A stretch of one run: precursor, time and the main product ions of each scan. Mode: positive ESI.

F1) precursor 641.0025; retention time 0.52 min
```text
1) 167.947: 112
2) 311.954: 105
3) 349.005: 76
4) 373.962: 123
5) 397.300: 76
6) 480.971: 79
7) 528.996: 94
8) 582.942: 79
9) 597.947: 87
10) 599.951: 79
11) 602.030: 487
12) 603.028: 141
13) 622.028: 144
14) 623.030: 108
15) 624.553: 90
16) 631.024: 108
17) 636.242: 101
18) 641.005: 1000
```

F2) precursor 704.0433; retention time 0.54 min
```text
1) 207.046: 56
2) 271.002: 38
3) 309.956: 39
4) 320.964: 41
5) 359.955: 67
6) 361.002: 60
7) 379.465: 48
8) 388.826: 39
9) 472.010: 46
10) 476.985: 56
11) 574.976: 48
12) 581.628: 41
13) 582.019: 62
14) 602.015: 109
15) 622.029: 89
16) 644.012: 1000
17) 645.021: 43
18) 646.034: 75
```

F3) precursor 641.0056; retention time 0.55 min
```text
1) 227.934: 182
2) 254.914: 130
3) 265.949: 115
4) 271.992: 115
5) 288.980: 167
6) 346.838: 135
7) 353.964: 109
8) 456.004: 172
9) 467.767: 130
10) 474.129: 115
11) 518.013: 172
12) 540.007: 188
13) 541.998: 266
14) 562.007: 115
15) 602.023: 662
16) 603.020: 302
17) 622.033: 151
18) 641.006: 1000
```

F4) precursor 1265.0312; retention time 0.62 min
```text
1) 546.701: 61
2) 644.009: 1000
3) 644.998: 150
4) 660.943: 76
5) 734.770: 84
6) 829.199: 94
7) 891.789: 51
8) 902.881: 53
9) 906.857: 53
10) 940.124: 84
11) 1014.604: 76
12) 1021.461: 51
13) 1070.309: 89
14) 1070.807: 107
15) 1075.536: 53
16) 1142.307: 84
17) 1151.525: 56
18) 1156.098: 64
```

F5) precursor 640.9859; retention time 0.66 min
```text
1) 167.941: 274
2) 212.914: 284
3) 284.988: 295
4) 288.938: 232
5) 289.918: 358
6) 291.031: 232
7) 298.993: 242
8) 310.945: 232
9) 325.900: 242
10) 333.942: 305
11) 351.963: 242
12) 451.952: 232
13) 489.912: 232
14) 542.003: 295
15) 582.011: 442
16) 582.073: 232
17) 602.022: 1000
18) 634.148: 242
```

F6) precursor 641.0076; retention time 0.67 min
```text
1) 146.004: 99
2) 248.988: 128
3) 403.960: 94
4) 433.842: 128
5) 455.990: 187
6) 462.861: 99
7) 463.844: 128
8) 502.172: 103
9) 521.151: 123
10) 526.929: 108
11) 542.009: 94
12) 582.025: 163
13) 595.562: 172
14) 602.011: 498
15) 603.044: 103
16) 607.172: 99
17) 639.037: 123
18) 641.003: 1000
```

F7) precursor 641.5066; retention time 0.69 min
```text
1) 135.000: 207
2) 218.008: 174
3) 280.937: 182
4) 306.997: 223
5) 332.934: 157
6) 336.856: 231
7) 431.070: 190
8) 444.939: 207
9) 452.889: 231
10) 453.992: 198
11) 464.830: 347
12) 518.003: 289
13) 525.795: 207
14) 539.937: 198
15) 582.034: 248
16) 602.024: 1000
17) 603.042: 207
18) 641.497: 686
```

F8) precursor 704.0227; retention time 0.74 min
```text
1) 214.898: 28
2) 237.028: 31
3) 288.929: 30
4) 330.961: 35
5) 334.097: 35
6) 343.379: 40
7) 379.007: 40
8) 448.974: 38
9) 516.955: 30
10) 547.637: 36
11) 582.030: 36
12) 602.018: 54
13) 605.822: 30
14) 622.027: 80
15) 641.506: 35
16) 643.908: 35
17) 644.013: 1000
18) 645.024: 162
```

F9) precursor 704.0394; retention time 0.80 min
```text
1) 165.007: 65
2) 222.983: 39
3) 315.909: 48
4) 356.974: 46
5) 372.943: 41
6) 405.826: 37
7) 519.733: 39
8) 524.427: 39
9) 581.095: 53
10) 582.193: 51
11) 602.021: 135
12) 606.531: 41
13) 621.492: 48
14) 641.010: 46
15) 641.496: 39
16) 644.011: 1000
17) 645.008: 265
18) 678.971: 58
```

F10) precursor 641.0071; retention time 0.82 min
```text
1) 157.040: 148
2) 228.911: 162
3) 239.088: 134
4) 246.912: 253
5) 288.982: 204
6) 353.944: 134
7) 382.863: 183
8) 488.906: 155
9) 527.911: 232
10) 528.444: 148
11) 556.834: 162
12) 562.017: 211
13) 596.954: 155
14) 601.993: 141
15) 602.027: 493
16) 603.028: 169
17) 610.363: 197
18) 641.007: 1000
```

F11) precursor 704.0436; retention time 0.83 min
```text
1) 83.060: 41
2) 84.910: 65
3) 335.381: 37
4) 455.993: 43
5) 474.423: 52
6) 517.997: 45
7) 551.383: 52
8) 556.349: 48
9) 595.894: 50
10) 602.018: 93
11) 603.028: 71
12) 604.997: 78
13) 624.039: 37
14) 644.009: 1000
15) 645.006: 177
16) 645.852: 37
17) 646.013: 65
18) 677.989: 37
```

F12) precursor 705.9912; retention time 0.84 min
```text
1) 83.019: 24
2) 86.096: 58
3) 314.984: 37
4) 392.910: 20
5) 456.003: 20
6) 478.931: 28
7) 516.936: 20
8) 582.019: 28
9) 602.015: 51
10) 614.760: 23
11) 641.505: 20
12) 643.900: 28
13) 644.010: 1000
14) 645.016: 154
15) 646.026: 40
16) 680.432: 21
```

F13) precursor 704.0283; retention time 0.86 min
```text
1) 288.853: 32
2) 307.874: 31
3) 341.963: 34
4) 344.037: 30
5) 439.354: 37
6) 520.075: 31
7) 520.902: 33
8) 561.951: 32
9) 602.024: 56
10) 603.528: 34
11) 611.328: 41
12) 622.026: 92
13) 637.965: 38
14) 641.012: 72
15) 644.009: 1000
16) 645.010: 202
17) 646.014: 78
18) 664.027: 32
```

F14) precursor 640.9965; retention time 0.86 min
```text
1) 162.965: 245
2) 212.907: 236
3) 270.095: 218
4) 345.882: 264
5) 368.858: 255
6) 414.989: 209
7) 422.890: 209
8) 487.924: 209
9) 518.015: 255
10) 539.010: 218
11) 540.006: 264
12) 542.013: 200
13) 553.166: 200
14) 562.008: 309
15) 602.023: 518
16) 603.027: 282
17) 637.896: 264
18) 641.004: 1000
```

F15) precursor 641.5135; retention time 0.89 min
```text
1) 163.031: 104
2) 296.956: 123
3) 314.899: 100
4) 328.007: 104
5) 353.954: 95
6) 373.965: 90
7) 378.965: 128
8) 393.975: 147
9) 455.977: 133
10) 507.946: 118
11) 540.013: 104
12) 541.867: 109
13) 553.970: 123
14) 582.004: 114
15) 592.945: 114
16) 596.438: 137
17) 602.023: 1000
18) 602.067: 137
```

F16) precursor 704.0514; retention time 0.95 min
```text
1) 240.050: 41
2) 247.908: 44
3) 271.984: 47
4) 289.902: 34
5) 309.945: 31
6) 319.232: 40
7) 382.835: 41
8) 493.988: 36
9) 529.921: 41
10) 544.930: 33
11) 597.843: 34
12) 601.841: 37
13) 622.051: 94
14) 644.009: 1000
15) 645.014: 181
16) 646.378: 53
17) 662.069: 41
18) 685.973: 68
```

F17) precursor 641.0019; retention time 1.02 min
```text
1) 168.003: 192
2) 246.917: 327
3) 247.933: 192
4) 267.944: 269
5) 288.931: 212
6) 337.012: 260
7) 413.309: 250
8) 443.946: 365
9) 469.879: 250
10) 522.016: 279
11) 563.006: 260
12) 582.013: 471
13) 595.869: 202
14) 597.960: 346
15) 602.025: 673
16) 603.038: 250
17) 622.019: 221
18) 641.004: 1000
```

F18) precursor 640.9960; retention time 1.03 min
```text
1) 129.053: 111
2) 201.001: 126
3) 254.914: 116
4) 323.939: 158
5) 334.980: 126
6) 366.069: 121
7) 430.867: 147
8) 437.937: 126
9) 493.481: 163
10) 517.988: 211
11) 542.894: 121
12) 556.323: 116
13) 562.017: 179
14) 567.507: 137
15) 582.006: 174
16) 602.028: 274
17) 637.978: 200
18) 641.000: 1000
```

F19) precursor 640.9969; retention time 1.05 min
```text
1) 180.007: 120
2) 228.906: 105
3) 272.954: 86
4) 315.004: 139
5) 388.819: 105
6) 397.839: 96
7) 435.996: 110
8) 446.890: 129
9) 452.987: 115
10) 456.955: 96
11) 457.998: 115
12) 498.777: 115
13) 518.007: 100
14) 527.034: 96
15) 557.938: 96
16) 602.022: 411
17) 603.021: 167
18) 641.002: 1000
```

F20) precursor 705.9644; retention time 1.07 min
```text
1) 132.992: 32
2) 276.840: 29
3) 292.988: 29
4) 316.953: 26
5) 438.849: 27
6) 440.993: 27
7) 479.857: 28
8) 562.804: 24
9) 585.387: 31
10) 591.549: 37
11) 602.929: 37
12) 604.036: 29
13) 622.017: 29
14) 641.001: 28
15) 644.012: 1000
16) 645.012: 125
17) 645.417: 26
18) 650.020: 40
```

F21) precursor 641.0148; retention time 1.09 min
```text
1) 214.929: 241
2) 245.935: 229
3) 247.900: 241
4) 247.934: 217
5) 274.933: 217
6) 296.833: 325
7) 306.998: 241
8) 310.987: 253
9) 380.862: 217
10) 446.784: 241
11) 462.883: 349
12) 474.412: 313
13) 489.001: 253
14) 521.968: 229
15) 556.440: 313
16) 593.965: 241
17) 602.022: 1000
18) 617.949: 277
```

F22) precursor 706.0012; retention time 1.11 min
```text
1) 172.000: 24
2) 269.004: 43
3) 269.917: 34
4) 377.959: 39
5) 398.037: 52
6) 405.805: 29
7) 429.941: 33
8) 437.865: 32
9) 448.042: 35
10) 543.982: 40
11) 572.430: 29
12) 581.614: 35
13) 602.015: 50
14) 622.042: 43
15) 643.941: 68
16) 644.011: 1000
17) 645.012: 210
18) 646.977: 29
```

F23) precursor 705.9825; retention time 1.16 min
```text
1) 191.023: 30
2) 371.962: 22
3) 456.861: 22
4) 468.925: 27
5) 488.862: 26
6) 541.983: 31
7) 562.958: 26
8) 569.833: 27
9) 602.028: 97
10) 613.864: 27
11) 620.808: 30
12) 622.032: 28
13) 643.114: 27
14) 644.009: 1000
15) 645.021: 148
16) 646.036: 31
17) 679.474: 33
18) 705.989: 176
```

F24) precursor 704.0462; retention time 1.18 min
```text
1) 262.948: 38
2) 269.005: 47
3) 370.989: 28
4) 431.453: 24
5) 497.029: 24
6) 543.488: 30
7) 544.885: 27
8) 556.313: 29
9) 588.342: 30
10) 602.025: 59
11) 622.036: 31
12) 623.040: 62
13) 641.011: 26
14) 644.012: 1000
15) 645.010: 185
16) 646.002: 53
17) 646.913: 28
18) 686.034: 28
```

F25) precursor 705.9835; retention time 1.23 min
```text
1) 185.950: 60
2) 190.980: 35
3) 227.955: 66
4) 228.972: 37
5) 361.048: 68
6) 412.953: 46
7) 426.812: 48
8) 488.871: 51
9) 511.821: 42
10) 519.965: 38
11) 526.879: 38
12) 540.006: 38
13) 582.035: 40
14) 602.020: 97
15) 644.010: 1000
16) 645.017: 262
17) 667.777: 38
18) 705.979: 101
```

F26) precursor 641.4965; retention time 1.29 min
```text
1) 213.956: 256
2) 214.942: 372
3) 248.978: 326
4) 266.979: 291
5) 279.927: 256
6) 307.968: 302
7) 329.964: 302
8) 348.913: 267
9) 377.985: 372
10) 459.404: 267
11) 478.012: 372
12) 484.047: 302
13) 517.944: 291
14) 527.006: 326
15) 582.006: 605
16) 602.029: 1000
17) 603.042: 523
18) 641.504: 523
```

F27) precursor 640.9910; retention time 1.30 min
```text
1) 246.918: 174
2) 317.991: 226
3) 344.374: 219
4) 344.862: 181
5) 420.907: 148
6) 438.855: 168
7) 439.870: 142
8) 440.039: 142
9) 457.993: 142
10) 518.011: 129
11) 531.926: 129
12) 538.904: 136
13) 541.994: 168
14) 582.026: 258
15) 582.967: 136
16) 602.020: 1000
17) 603.015: 174
18) 622.039: 187
```

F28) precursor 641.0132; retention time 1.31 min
```text
1) 191.960: 133
2) 290.959: 119
3) 314.937: 124
4) 329.942: 133
5) 389.184: 124
6) 404.061: 181
7) 417.982: 119
8) 438.913: 129
9) 478.033: 105
10) 513.283: 109
11) 518.015: 152
12) 521.991: 129
13) 562.013: 224
14) 597.966: 114
15) 602.024: 952
16) 605.041: 133
17) 622.021: 114
18) 641.006: 1000
```

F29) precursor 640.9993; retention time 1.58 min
```text
1) 273.056: 196
2) 301.952: 210
3) 332.017: 152
4) 378.876: 152
5) 454.853: 159
6) 455.988: 181
7) 514.007: 130
8) 517.995: 225
9) 525.981: 196
10) 541.976: 152
11) 561.997: 159
12) 562.930: 333
13) 563.978: 130
14) 601.983: 130
15) 603.017: 145
16) 603.050: 174
17) 605.025: 159
18) 641.002: 1000
```

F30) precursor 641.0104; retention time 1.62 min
```text
1) 246.930: 267
2) 249.950: 252
3) 288.023: 252
4) 290.939: 163
5) 346.413: 185
6) 382.894: 156
7) 389.456: 170
8) 483.806: 311
9) 521.990: 252
10) 538.014: 163
11) 565.467: 156
12) 565.907: 163
13) 593.441: 222
14) 599.950: 170
15) 601.009: 193
16) 602.029: 370
17) 637.994: 230
18) 641.006: 1000
```

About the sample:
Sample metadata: blank or medium control
